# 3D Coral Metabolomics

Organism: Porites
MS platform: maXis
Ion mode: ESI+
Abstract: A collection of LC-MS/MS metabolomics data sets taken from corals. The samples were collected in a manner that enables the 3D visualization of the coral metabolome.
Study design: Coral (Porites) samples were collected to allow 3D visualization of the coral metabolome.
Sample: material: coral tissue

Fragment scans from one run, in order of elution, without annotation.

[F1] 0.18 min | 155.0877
81.0533(0.05)
82.0515(0.04)
82.0659(0.05)
94.0568(0.05)
95.0632(0.40)
96.0664(0.03)
107.0737(0.04)
108.0787(0.04)
109.0790(1.00)
110.0852(0.28)
111.0953(0.07)
153.0784(0.04)
155.0875(0.06)

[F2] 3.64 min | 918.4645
151.0098(0.43)
166.0815(0.43)
259.1271(0.37)
337.1059(0.50)
365.1533(0.49)
392.1689(0.64)
403.1652(0.43)
498.2946(1.00)
499.3020(0.37)
586.4322(0.42)
618.7186(0.42)
654.9138(0.44)
670.2542(0.48)
748.7112(0.38)
778.4329(0.50)
804.3748(0.38)
823.8177(0.43)
834.8952(0.44)
839.0013(0.45)
887.3195(0.42)
916.2410(0.75)
918.4688(0.42)

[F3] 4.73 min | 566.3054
86.1123(0.10)
137.0594(0.07)
141.0443(0.09)
169.0873(0.08)
184.0728(1.00)
185.0779(0.13)
232.1802(0.08)
266.9647(0.10)
277.1790(0.16)
291.0526(0.08)
319.9138(0.08)
337.0986(0.11)
341.1437(0.09)
365.1001(0.08)
378.2757(0.08)
393.1615(0.10)
399.2670(0.08)
413.9616(0.07)
418.0039(0.07)
422.7767(0.08)
447.8418(0.08)
548.1527(0.08)

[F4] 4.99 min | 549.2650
104.1036(0.10)
112.0117(0.10)
129.0664(0.11)
133.9653(0.11)
143.0819(0.10)
147.0757(0.11)
173.1542(0.12)
231.1211(0.12)
239.1777(0.11)
241.2018(0.10)
247.1503(0.13)
280.1613(0.11)
349.2355(0.10)
351.0619(0.12)
383.1259(0.11)
389.2252(0.10)
421.2450(0.12)
425.0603(0.13)
462.1265(0.10)
481.2062(0.10)
494.1402(0.10)
549.2667(1.00)

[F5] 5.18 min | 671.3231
150.1318(0.05)
195.1910(0.05)
200.8584(0.05)
216.2052(0.06)
234.1932(0.05)
253.2128(0.05)
293.1390(0.05)
302.1794(0.06)
322.0689(0.06)
326.2385(0.05)
344.0251(0.05)
361.1972(0.06)
371.2799(0.05)
387.1623(0.05)
387.2327(0.05)
433.2478(0.05)
509.0600(0.05)
509.2756(0.05)
529.0042(0.05)
625.7857(0.05)
669.3139(0.08)
671.3231(1.00)

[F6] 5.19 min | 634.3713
91.0371(0.12)
104.1046(0.22)
111.1195(0.14)
119.0799(0.12)
121.0971(0.12)
129.0463(0.18)
146.0604(0.14)
149.1298(0.31)
150.1342(0.14)
166.0433(0.14)
173.0185(0.14)
184.0726(1.00)
199.1491(0.12)
266.1731(0.14)
303.2308(0.12)
304.2459(0.13)
305.2512(0.13)
377.2624(0.12)
379.1389(0.15)
379.2826(0.26)
403.2536(0.14)
562.3512(0.62)

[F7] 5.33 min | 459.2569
85.0330(0.11)
123.1137(0.09)
158.9935(0.10)
163.1106(0.07)
165.0637(0.08)
178.9998(0.10)
183.1675(0.07)
185.0394(0.09)
202.0576(0.08)
228.9448(0.09)
233.1934(0.07)
257.2174(0.11)
259.0843(0.08)
273.2279(0.11)
287.9312(0.07)
294.8740(0.08)
320.9497(0.08)
360.7115(0.07)
372.2726(0.08)
424.0044(0.07)
438.8893(0.09)
459.2547(1.00)

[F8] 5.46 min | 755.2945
171.1096(0.06)
199.0266(0.06)
222.8852(0.06)
275.9221(0.07)
321.0488(0.12)
323.8120(0.06)
330.8647(0.06)
343.2104(0.07)
349.2136(0.06)
353.2334(0.07)
386.2082(0.06)
387.2127(0.10)
389.2281(0.08)
390.2370(0.05)
391.2406(0.12)
405.2877(0.06)
695.3246(0.16)
696.3323(0.19)
697.3398(1.00)
698.3423(0.35)
699.3378(0.06)
701.4418(0.06)

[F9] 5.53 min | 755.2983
137.0549(0.08)
147.0808(0.07)
251.1072(0.08)
273.1490(0.09)
293.0552(0.08)
296.9496(0.08)
356.1463(0.07)
375.0007(0.08)
390.2309(0.07)
392.2638(0.07)
409.2596(0.07)
455.1037(0.08)
466.8271(0.10)
509.2754(0.08)
527.2133(0.08)
651.5106(0.07)
687.5493(0.08)
697.3399(1.00)
698.3374(0.53)
699.3406(0.11)
713.3079(0.10)
753.2773(0.07)

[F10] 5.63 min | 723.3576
93.0674(0.10)
104.1068(0.19)
137.9896(0.13)
149.1225(0.11)
150.1366(0.11)
214.1755(0.09)
259.2489(0.09)
286.2468(0.10)
347.9517(0.12)
359.1800(0.14)
366.1075(0.11)
377.1902(0.11)
378.2643(0.14)
415.2006(0.10)
437.1898(0.22)
520.3705(0.10)
531.1182(0.10)
555.2502(0.10)
579.2626(0.11)
619.0602(0.10)
645.2437(0.11)
723.3583(1.00)

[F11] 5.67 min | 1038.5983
125.1288(0.09)
157.0988(0.13)
173.0941(0.10)
183.2156(0.08)
193.1179(0.09)
201.1258(0.08)
215.1769(0.17)
216.1895(0.11)
257.1831(0.24)
258.1863(0.12)
275.1969(0.13)
349.2356(0.49)
361.2453(0.12)
423.2957(0.09)
493.2924(0.08)
528.3161(0.11)
532.3223(0.14)
533.2720(1.00)
534.2708(0.15)
579.3385(0.08)
699.3609(0.09)
721.1204(0.10)

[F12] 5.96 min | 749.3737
135.0767(0.13)
147.0782(0.14)
167.1027(0.13)
252.1791(0.13)
290.8559(0.17)
291.8772(0.16)
296.1995(0.13)
323.2468(0.18)
324.9718(0.14)
345.1981(0.12)
349.1966(0.19)
350.1977(0.14)
361.2360(0.14)
383.2134(0.12)
401.2555(0.14)
409.2590(0.13)
435.2750(0.12)
436.6841(0.15)
547.2827(0.13)
573.2304(0.16)
599.9302(0.13)
749.3710(1.00)
